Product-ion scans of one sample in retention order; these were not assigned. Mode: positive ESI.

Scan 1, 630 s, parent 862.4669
862.4645:174 185.0776:37 184.0739:999 125.0004:107 91.9283:38 86.0972:259 60.0816:42

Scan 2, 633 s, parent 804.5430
804.5522:63 185.0777:22 184.0739:999 125.0002:102 86.0972:141 60.0817:24

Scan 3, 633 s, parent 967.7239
522.3840:191 521.4628:22 521.3831:925 470.3332:165 469.3301:999 377.2665:55 355.2841:59 329.1744:22 327.2552:34 184.0740:223 127.1121:25 91.9349:35 91.9286:101 86.0970:76

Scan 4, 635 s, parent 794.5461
794.5467:248 226.9519:24 185.0771:28 184.0739:999 125.0003:113 90.9773:30 86.0973:227 60.0817:35

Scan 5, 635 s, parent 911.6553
522.3866:170 521.3830:699 521.3122:35 414.2701:106 413.3143:26 413.2672:999 377.2666:27 355.2848:102 327.2556:39 301.1414:124 259.1699:82 198.0896:39 185.0773:33 184.0739:876 127.1119:35 125.0004:76 91.9293:63 86.0972:208

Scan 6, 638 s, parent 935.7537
522.3879:181 521.3829:999 476.4639:21 437.3621:22 377.2671:75 355.2848:106 349.2363:20 327.2548:29 198.0898:40 184.0738:380 155.1428:24 139.0154:20 127.1118:83 125.0004:36 91.9302:98 86.0971:99 81.0703:22

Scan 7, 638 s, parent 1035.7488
538.3588:74 537.3565:673 259.1696:999 203.1081:142 184.0739:377 178.8172:34 96.0250:43 86.0970:185 80.9485:42

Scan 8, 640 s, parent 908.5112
908.5056:112 252.2494:23 198.0895:207 184.0738:999 139.0163:74 125.0002:106 91.9316:29 86.0972:267

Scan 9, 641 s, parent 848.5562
848.5535:39 732.4483:22 628.5010:21 185.0775:35 184.0738:999 125.0001:106 91.9304:29 86.0971:205 60.0815:26 59.0612:27

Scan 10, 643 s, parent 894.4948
894.5034:94 185.0773:39 184.0739:999 125.0004:104 91.9287:32 86.0971:168

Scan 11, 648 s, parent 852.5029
780.5375:30 778.5295:21 620.0386:25 387.9671:22 314.3557:21 185.0788:54 184.0738:999 146.9823:42 125.0001:104 91.9336:35 91.9278:29 86.0973:187 60.0815:31

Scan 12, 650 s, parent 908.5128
908.5074:139 782.0009:26 346.2901:24 318.0464:22 295.3514:21 184.0740:999 125.0004:113 91.9314:187 90.9253:23 86.0973:212

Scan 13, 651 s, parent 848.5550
848.5499:106 496.0141:20 312.2352:25 185.0769:25 184.0739:999 125.8807:20 125.0003:84 91.9316:143 89.0606:28 86.0973:264 73.0292:23 70.9631:20 60.0816:35

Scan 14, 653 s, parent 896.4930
896.4968:116 185.0773:67 184.0739:999 125.0003:130 86.0972:188 71.0736:20

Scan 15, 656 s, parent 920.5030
920.4910:115 870.1992:26 663.6255:24 366.6969:22 237.9145:20 185.0771:37 184.0738:999 152.0313:20 125.0000:109 91.9290:133 86.0973:212

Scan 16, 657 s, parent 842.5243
770.5692:48 598.7661:36 300.1425:39 239.0743:40 198.0896:999 190.1260:34 184.0739:592 139.0158:193 124.9996:38 91.9315:83 86.0972:374 71.0736:45 59.0613:34 58.9613:29

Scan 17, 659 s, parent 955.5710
955.5741:999 797.9305:53 563.6077:57 540.7026:53 517.4010:49 461.8746:57 306.2043:50 225.9244:46 190.8969:52 184.0739:834 130.1432:45 124.9999:72 91.9293:379 86.0971:262 71.0736:42 69.8904:47 66.9681:43

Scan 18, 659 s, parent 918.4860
918.4756:190 663.5300:46 635.3467:41 626.4822:37 625.4808:45 184.0738:999 146.9818:59 125.0003:135 108.0157:36 91.9341:160 91.9276:155 86.0973:275

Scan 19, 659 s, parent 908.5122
908.5064:186 310.2527:38 198.0900:564 185.0773:60 184.0740:999 139.0156:171 125.0003:72 115.8419:43 104.0754:41 91.9321:324 86.0971:372

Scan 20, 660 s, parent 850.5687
850.5663:68 459.2915:20 185.0766:21 184.0738:999 146.9824:26 125.0003:114 91.9309:87 86.0973:226 73.0295:20 60.0817:41 59.0609:23

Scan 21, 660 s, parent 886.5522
886.5458:65 788.7883:41 730.5464:40 562.2225:37 456.4004:34 372.2507:42 184.0739:999 170.1091:32 133.1134:33 125.0004:125 91.9314:43 86.0972:241

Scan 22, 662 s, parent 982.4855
982.4944:230 752.9851:30 671.2965:37 586.6007:30 549.5677:29 544.0529:32 346.3720:32 344.7120:26 300.3752:32 198.0895:28 185.0776:33 184.0738:999 125.0000:121 124.8612:31 91.9312:37 86.0969:184 72.8902:22

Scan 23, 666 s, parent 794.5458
794.5469:190 185.0770:44 184.0738:999 125.0003:99 91.9316:31 86.0972:228 60.0816:35

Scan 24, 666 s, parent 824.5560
824.5615:95 184.0739:999 125.0003:113 91.9289:44 86.0972:194

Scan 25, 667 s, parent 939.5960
939.5991:999 674.2837:27 407.4313:23 305.3121:21 220.2494:22 219.1735:167 198.0896:37 184.0738:215 140.1487:17 91.9349:23 91.9298:45 86.0972:74

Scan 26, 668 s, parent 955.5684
955.5735:999 415.3270:46 364.1820:41 322.7770:47 184.0738:651 125.0003:77 91.9346:63 91.9294:99 86.0970:90 76.9608:47

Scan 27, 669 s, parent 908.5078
908.5065:234 860.9351:86 791.3036:62 250.2131:63 198.0892:809 195.9693:63 184.0739:999 139.0159:267 91.9307:86 86.0970:357 82.9787:57 64.0519:45

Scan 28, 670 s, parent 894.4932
894.4964:134 185.0773:36 184.0738:999 125.0003:100 91.9312:27 86.0972:193

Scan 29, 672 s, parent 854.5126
854.5009:28 755.8316:24 701.5393:24 663.1487:27 437.6806:24 408.1443:26 185.0773:46 184.0739:999 173.0712:122 125.0004:89 111.8703:26 91.9337:119 91.9273:49 86.0973:215 60.0818:37

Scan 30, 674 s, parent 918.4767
918.4777:143 625.4701:36 499.4360:29 348.9072:32 184.0739:999 146.9824:57 125.0000:116 86.0971:258 85.9408:33

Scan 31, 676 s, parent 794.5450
794.5481:190 198.0896:124 185.0779:46 184.0738:999 139.0156:27 125.0003:111 114.1030:34 91.9333:27 86.0972:245 71.0737:21 60.0817:47

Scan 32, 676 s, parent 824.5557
824.5538:100 185.0769:30 184.0739:999 125.0000:101 91.9308:24 86.0972:186 60.0816:33

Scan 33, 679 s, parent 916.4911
916.4999:330 541.7076:48 469.3266:175 415.7249:41 184.0737:999 146.9822:52 125.0003:65 104.1076:39 91.9305:64 90.0083:41 86.0971:273

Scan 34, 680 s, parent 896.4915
896.4918:97 185.0777:61 184.0739:999 125.0003:103 91.9331:35 86.0972:200

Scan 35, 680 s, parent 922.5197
185.0776:63 184.0740:999 125.0002:86 86.0972:204 71.0737:28

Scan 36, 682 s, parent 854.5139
854.5165:72 185.0772:36 184.0739:999 125.0005:145 91.9295:83 86.0973:229 60.0817:23

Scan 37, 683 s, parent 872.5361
872.5397:61 368.2086:25 226.1676:27 185.9080:26 184.0740:999 154.9209:23 146.9822:43 125.0002:52 106.0847:22 104.1079:24 95.0859:27 91.9294:173 86.0972:260

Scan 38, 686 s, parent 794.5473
794.5539:167 198.0891:96 185.0779:29 184.0739:999 125.0003:115 91.9309:34 86.0972:228 60.0817:30

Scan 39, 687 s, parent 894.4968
894.4936:110 185.0773:24 184.0739:999 125.0001:100 91.9328:39 86.0972:185

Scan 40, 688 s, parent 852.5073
852.5098:51 185.0768:39 184.0740:999 125.0003:105 91.9310:57 86.0973:219 60.0816:37

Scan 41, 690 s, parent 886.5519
886.5507:193 198.0899:69 184.0738:999 125.0003:84 91.9341:74 91.9279:54 86.0971:224

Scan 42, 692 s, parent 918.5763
185.0776:23 184.0739:999 125.0003:134 86.0972:248

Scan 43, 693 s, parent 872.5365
805.5481:39 804.5497:208 777.3640:31 713.1913:35 571.7061:30 185.0780:41 184.0738:999 146.9820:123 144.0668:31 125.0002:70 95.0861:31 91.9341:138 91.9279:72 86.0973:321 67.0549:24 65.0045:24

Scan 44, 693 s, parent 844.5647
445.3223:21 355.3275:23 322.2773:20 184.0739:999 125.0001:107 110.9487:22 91.9322:115 86.0971:278 60.0817:27

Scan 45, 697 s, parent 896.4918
896.4872:99 185.0775:38 184.0739:999 125.0007:138 91.9329:64 91.9275:35 86.0972:150

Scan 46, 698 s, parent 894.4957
894.4951:93 404.4070:23 185.0769:26 184.0738:999 143.9189:24 124.9998:108 91.9292:149 86.0972:233

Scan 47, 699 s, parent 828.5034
828.5081:63 184.0738:999 125.0004:114 91.9288:54 86.0972:199 60.0816:40

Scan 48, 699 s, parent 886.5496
886.5507:224 831.3962:23 463.2321:24 198.0895:47 185.0780:24 184.0739:999 134.8862:22 125.0004:135 91.9326:128 86.0972:235

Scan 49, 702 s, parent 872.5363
872.5298:136 804.5488:124 522.4993:31 184.0739:999 160.1842:30 146.9821:172 125.0003:154 91.9293:191 86.0973:224

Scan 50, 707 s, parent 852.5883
784.5805:57 185.0775:53 184.0738:999 146.9819:57 125.0002:110 91.9299:49 86.0972:257 60.0816:24

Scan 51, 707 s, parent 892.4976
892.5048:158 691.7902:26 416.1865:26 239.1189:21 186.2168:24 185.0771:51 184.0738:999 125.0005:100 101.8691:21 91.9293:165 86.0972:292 73.0291:30 71.0735:24

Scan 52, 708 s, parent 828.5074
828.5034:56 185.0775:40 184.0738:999 125.0003:103 86.0972:179 60.0817:35

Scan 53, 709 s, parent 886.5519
886.5505:242 198.0894:102 184.0739:999 125.0002:105 91.9298:110 86.0973:233

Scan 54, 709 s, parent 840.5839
840.5828:107 782.5739:29 198.0895:37 185.0768:36 184.0739:999 125.0005:144 91.9296:30 86.0973:212 60.0815:25

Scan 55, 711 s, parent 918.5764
918.5808:125 185.0780:23 184.0739:999 146.9820:27 125.0002:110 91.9319:121 86.0971:262

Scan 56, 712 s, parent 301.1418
301.1419:999 283.1371:8 232.9075:12 204.8818:8 164.9210:39 106.0658:66 102.0919:30 93.0577:10 91.9324:35 90.9492:7 82.1086:6 53.9864:5

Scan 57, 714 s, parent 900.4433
900.4399:78 184.0740:999 125.0002:132 91.9318:32 86.0972:220

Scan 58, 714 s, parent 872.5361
804.5412:89 566.6188:54 463.0461:49 246.7448:46 245.0020:57 208.2582:55 184.0738:999 146.9819:207 132.0583:49 125.0003:76 114.9932:47 94.0857:44 91.9322:73 86.0971:246 85.0445:46

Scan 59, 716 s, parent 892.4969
892.4960:177 185.0774:77 184.0738:999 125.0002:153 91.9344:39 91.9282:77 86.0971:239

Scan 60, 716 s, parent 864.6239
807.5707:36 806.5704:128 185.0770:31 184.0738:999 125.0003:103 91.9337:25 86.0972:187 60.0815:40

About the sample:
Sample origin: Homo sapiens
Mass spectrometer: Q-Exactive
Preparation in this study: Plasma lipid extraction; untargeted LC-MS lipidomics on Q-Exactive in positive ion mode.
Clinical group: early-stage lung cancer
Material: plasma
Method: positive mode LC-MS, Q-Exactive
Dataset: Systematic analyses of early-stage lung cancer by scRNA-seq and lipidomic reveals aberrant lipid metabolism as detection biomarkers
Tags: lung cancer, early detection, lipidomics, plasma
